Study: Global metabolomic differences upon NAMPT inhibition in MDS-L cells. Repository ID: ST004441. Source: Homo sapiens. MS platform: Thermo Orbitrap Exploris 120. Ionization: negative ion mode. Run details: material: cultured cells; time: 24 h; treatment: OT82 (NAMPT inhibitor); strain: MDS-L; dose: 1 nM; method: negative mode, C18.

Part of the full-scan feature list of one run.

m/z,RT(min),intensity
315.109,2.45,4.8e4
627.575,2.45,4.5e4
671.351,2.45,4.3e4
96.009,2.45,3.6e4
264.161,2.45,3.1e4
505.375,2.45,2.0e5
673.563,2.45,1.0e5
217.072,2.45,7.8e4
303.109,2.45,5.8e4
285.083,2.45,5.5e4
99.020,2.45,4.5e4
171.030,2.45,4.0e4
361.187,2.46,2.2e5
301.166,2.46,1.8e5
337.143,2.46,9.8e4
527.198,2.46,3.7e4
145.051,2.46,6.0e4
517.394,2.46,6.0e4
130.931,2.46,4.0e4
297.280,2.46,1.4e5
773.534,2.46,8.3e4
149.061,2.46,7.4e4
369.259,2.46,6.3e4
333.220,2.46,5.0e4
194.906,2.46,4.4e4
663.506,2.46,4.2e4
363.185,2.46,3.7e4
679.547,2.46,3.7e4
289.093,2.46,3.2e4
593.373,2.47,2.9e5
677.449,2.47,7.7e4
231.051,2.47,5.4e4
419.152,2.47,5.2e4
489.269,2.47,4.9e4
317.124,2.47,4.8e4
371.317,2.47,4.6e4
841.579,2.47,4.6e4
146.962,2.47,4.4e4
145.039,2.47,3.7e4
189.077,2.47,3.3e4
269.249,2.47,3.3e4
162.866,2.47,3.3e4
211.988,2.47,3.2e4
136.893,2.47,2.7e4
447.064,2.47,1.7e5
171.066,2.47,7.4e4
185.045,2.47,5.2e4
141.924,2.47,4.3e4
239.093,2.47,3.8e4
240.077,2.47,3.8e4
345.155,2.48,5.1e4
96.009,2.48,4.8e4
248.973,2.48,4.7e4
481.302,2.48,4.1e4
611.400,2.48,2.8e4
135.043,2.48,4.0e4
68.002,2.49,5.2e4
133.992,2.49,1.0e5
495.318,2.49,6.0e4
122.024,2.49,4.6e4
217.108,2.49,4.2e4
171.832,2.49,4.2e4
623.215,2.49,4.0e4
299.202,2.50,2.4e5
273.098,2.50,1.3e5
629.497,2.50,1.3e5
369.301,2.50,1.2e5
313.165,2.50,1.1e5
487.268,2.50,5.3e4
229.144,2.50,4.8e4
137.892,2.50,4.6e4
343.177,2.50,4.3e4
153.869,2.50,4.1e4
392.284,2.50,3.7e4
313.238,2.50,3.7e4
422.328,2.50,1.3e5
221.082,2.50,6.1e4
299.114,2.50,4.9e4
145.027,2.50,4.7e4
257.067,2.50,4.2e4
128.933,2.50,3.3e4
337.236,2.50,2.9e4
341.270,2.51,7.5e4
229.072,2.51,7.4e4
241.996,2.51,6.6e4
701.540,2.51,5.0e4
327.254,2.51,4.4e4
475.382,2.51,4.0e4
285.134,2.51,3.8e4
227.129,2.51,3.7e4
746.513,2.51,3.7e4
329.124,2.51,3.5e4
115.076,2.51,3.3e4
95.025,2.51,3.1e4
145.087,2.51,2.8e4
134.047,2.51,2.7e4
614.358,2.51,2.7e5
135.971,2.51,1.2e5
539.326,2.51,6.0e4
102.957,2.51,5.4e4
307.205,2.51,4.7e4
247.082,2.51,4.6e4
555.482,2.51,1.9e5
585.528,2.51,1.5e5
534.355,2.51,1.2e5
633.459,2.51,6.2e4
704.569,2.51,5.5e4
691.537,2.51,4.8e4
513.365,2.51,4.7e4
146.962,2.51,4.6e4
289.129,2.51,4.4e4
285.098,2.51,4.3e4
285.207,2.51,4.0e4
507.191,2.51,3.9e4
103.957,2.51,3.9e4
307.189,2.51,3.5e4
369.268,2.51,3.0e4
121.944,2.51,2.7e4
117.020,2.52,5.0e4
249.985,2.52,4.9e4
246.106,2.52,3.5e4
817.580,2.52,2.9e4
313.176,2.52,2.8e4
543.481,2.52,1.9e5
162.914,2.52,4.0e4
393.313,2.53,5.2e4
83.025,2.53,1.7e5
301.217,2.53,1.6e5
408.312,2.53,4.9e4
94.925,2.53,3.1e4
399.252,2.53,2.9e4
239.060,2.54,2.7e5
223.028,2.54,1.3e5
165.041,2.54,4.6e4
671.350,2.54,4.0e4
513.355,2.54,2.9e4
409.262,2.55,5.2e4
595.370,2.55,4.9e4
240.059,2.55,4.9e4
186.114,2.55,3.7e4
189.077,2.55,3.5e4
538.377,2.55,3.3e4
487.419,2.55,3.0e4
122.025,2.55,3.0e4
92.928,2.55,6.2e4
241.996,2.55,4.8e4
455.267,2.55,3.5e4
793.579,2.55,5.6e4
128.933,2.55,4.8e4
100.926,2.55,3.6e4
229.145,2.55,3.6e4
616.356,2.55,2.8e4
256.846,2.56,8.0e4
71.014,2.56,4.4e4
237.099,2.56,4.2e4
527.199,2.56,4.0e4
295.189,2.56,3.9e4
215.129,2.56,3.8e4
243.160,2.56,3.5e4
102.957,2.56,3.4e4
249.153,2.56,3.2e4
159.939,2.56,3.8e5
94.981,2.56,1.5e5
426.187,2.56,7.7e4
544.485,2.56,6.7e4
383.317,2.56,4.5e4
113.061,2.56,4.4e4
442.265,2.56,2.9e4
136.893,2.56,2.8e4
339.291,2.57,1.3e5
423.331,2.57,3.9e4
134.047,2.57,3.6e4
248.973,2.57,3.5e4
395.293,2.57,2.9e4
487.268,2.57,5.7e4
155.071,2.57,5.3e4
207.012,2.57,4.9e4
687.579,2.57,4.2e4
329.161,2.57,3.9e4
83.050,2.57,3.7e4
417.211,2.57,3.6e4
137.024,2.57,3.5e4
185.045,2.57,3.2e4
408.269,2.58,1.1e5
299.149,2.58,5.9e4
257.139,2.58,5.0e4
399.975,2.58,4.1e4
724.520,2.58,3.3e4
79.018,2.58,3.3e4
647.306,2.58,2.9e4
171.030,2.58,2.8e4
116.944,2.58,3.7e4
78.959,2.58,3.2e4
185.046,2.59,7.0e4
642.594,2.59,4.2e4
122.024,2.59,3.7e4
587.339,2.59,3.9e5
269.103,2.59,4.3e4
180.957,2.59,4.1e4
285.134,2.59,3.4e4
158.082,2.59,2.8e4
251.202,2.60,9.1e4
143.108,2.60,4.6e4
510.263,2.60,4.2e4
565.245,2.60,3.7e4
99.009,2.60,3.0e4
611.384,2.60,1.9e5
678.297,2.60,1.1e5
408.268,2.60,5.3e4
731.436,2.60,4.8e4
445.336,2.60,3.5e4
221.067,2.60,3.1e4
657.528,2.60,1.0e5
612.331,2.60,3.7e4
143.021,2.60,3.1e4
99.926,2.61,2.3e5
168.989,2.61,9.6e4
223.020,2.61,5.1e4
99.045,2.61,4.8e4
94.925,2.61,4.5e4
189.077,2.61,3.8e4
779.518,2.61,3.3e4
289.093,2.61,3.1e4
311.296,2.61,2.6e5
641.591,2.61,9.5e4
145.051,2.61,6.2e4
141.924,2.61,5.4e4
393.313,2.61,4.8e4
303.109,2.61,3.8e4
561.438,2.61,3.6e4
569.497,2.62,4.2e4
223.028,2.62,3.8e4
633.459,2.62,2.7e4
285.244,2.62,2.1e5
239.202,2.62,1.2e5
793.579,2.62,4.4e4
760.512,2.62,3.4e4
486.273,2.62,3.2e4
138.020,2.62,3.1e4
215.051,2.63,3.6e4
121.944,2.63,3.4e4
143.035,2.63,5.3e4
248.973,2.63,5.3e4
217.108,2.63,5.1e4
711.479,2.63,4.9e4
542.301,2.63,3.8e4
122.025,2.63,3.3e4
160.911,2.63,3.1e4
165.041,2.63,2.7e4
83.025,2.64,3.7e5
408.269,2.64,7.1e4
201.113,2.64,6.2e4
327.254,2.64,4.9e4
84.009,2.64,4.2e4
288.778,2.64,4.0e4
218.852,2.64,3.2e4
241.217,2.64,2.1e5
241.996,2.64,4.9e4
301.129,2.64,4.9e4
227.074,2.64,4.8e4
536.406,2.64,4.6e4
433.335,2.64,4.3e4
405.286,2.64,4.1e4
367.322,2.64,3.3e4
136.893,2.64,3.1e4
527.199,2.64,3.0e4
571.513,2.64,8.5e4
392.284,2.64,4.5e4
201.040,2.64,4.4e4
145.027,2.64,4.4e4
481.302,2.64,4.0e4
513.355,2.64,3.6e4
113.024,2.64,3.4e4
71.014,2.64,3.3e4
134.047,2.64,3.3e4
408.312,2.64,3.2e4
257.067,2.65,3.3e4
210.044,2.65,3.3e4
117.020,2.65,3.1e4
285.134,2.65,4.2e4
320.190,2.65,3.6e4
136.991,2.65,2.9e4
395.293,2.66,3.4e4
157.872,2.66,5.4e4
408.269,2.67,6.5e4
451.325,2.67,4.5e4
442.266,2.67,3.8e4
275.114,2.67,3.4e4
229.145,2.67,3.3e4
143.108,2.67,4.9e4
317.161,2.67,4.6e4
227.129,2.67,4.3e4
103.957,2.67,4.2e4
315.109,2.67,4.0e4
353.306,2.67,3.8e4
671.298,2.67,3.7e4
130.931,2.67,3.4e4
73.030,2.67,3.3e4
257.846,2.67,3.1e4
183.066,2.67,3.0e4
323.090,2.68,3.5e4
211.060,2.68,2.8e4
169.051,2.68,4.9e4
399.252,2.68,4.1e4
147.019,2.68,3.8e4
764.523,2.68,3.8e4
233.103,2.68,3.6e4
409.262,2.68,3.6e4
205.160,2.68,3.4e4
87.009,2.69,2.8e5
239.093,2.69,5.2e4
261.098,2.69,5.0e4
612.331,2.69,4.4e4
180.957,2.69,4.1e4
312.299,2.69,2.7e4
701.594,2.69,2.2e5
212.979,2.69,5.1e4
680.478,2.69,4.6e4
701.540,2.69,4.1e4
181.018,2.69,3.6e4
705.572,2.69,3.6e4
472.257,2.69,3.3e4
159.869,2.69,2.9e4
116.904,2.69,2.8e4
240.081,2.69,2.7e4
309.205,2.70,1.6e5
143.991,2.70,1.6e5
180.034,2.70,1.5e5
633.529,2.70,1.2e5
323.190,2.70,1.0e5
635.475,2.70,7.9e4
80.002,2.70,5.0e4
185.045,2.70,4.6e4
100.926,2.70,4.5e4
487.268,2.70,4.4e4
199.170,2.70,4.3e4
255.197,2.70,2.7e4
136.863,2.70,3.0e5
128.942,2.70,4.1e4
515.282,2.70,3.7e4
179.035,2.71,5.2e4
145.087,2.71,3.6e4
313.129,2.71,3.6e4
145.039,2.71,3.3e4
429.108,2.71,1.3e5
779.571,2.71,4.7e4
247.082,2.71,3.9e4
122.024,2.71,3.7e4
585.360,2.71,3.0e4
134.047,2.71,2.9e4
377.299,2.72,1.0e5
495.318,2.72,3.3e4
220.968,2.72,2.8e4
659.544,2.72,8.1e4
199.098,2.72,5.4e4
225.796,2.72,4.6e4
213.113,2.72,3.9e4
911.565,2.72,3.8e4
101.061,2.72,3.2e4
473.283,2.72,3.0e4
116.946,2.72,2.8e4
66.018,2.73,5.1e4
160.869,2.73,4.4e4
711.479,2.73,4.4e4
136.893,2.73,4.0e4
479.356,2.73,3.8e4
112.999,2.73,3.6e4
116.964,2.73,3.0e4
237.099,2.73,2.7e4
343.267,2.73,2.6e4
341.270,2.73,8.8e4
155.866,2.73,4.7e4
320.190,2.73,4.1e4
213.186,2.73,3.6e4
211.061,2.73,3.6e4
183.066,2.73,3.3e4
570.331,2.73,3.2e4
143.021,2.73,3.1e4
538.387,2.73,3.1e4
445.336,2.73,3.0e4
302.073,2.73,2.8e4
335.221,2.73,8.1e4
727.610,2.73,4.5e4
349.205,2.73,4.1e4
233.103,2.73,3.3e4
372.294,2.74,3.8e5
516.391,2.74,2.1e5
399.975,2.74,4.1e4
169.087,2.74,3.9e4
789.548,2.74,3.8e4
315.181,2.74,3.7e4
433.335,2.74,3.6e4
527.201,2.74,3.4e4
99.009,2.74,2.9e4
131.035,2.74,9.3e4
122.976,2.74,5.8e4
156.997,2.74,5.5e4
618.485,2.74,4.4e4
227.129,2.74,4.0e4
243.160,2.74,3.6e4
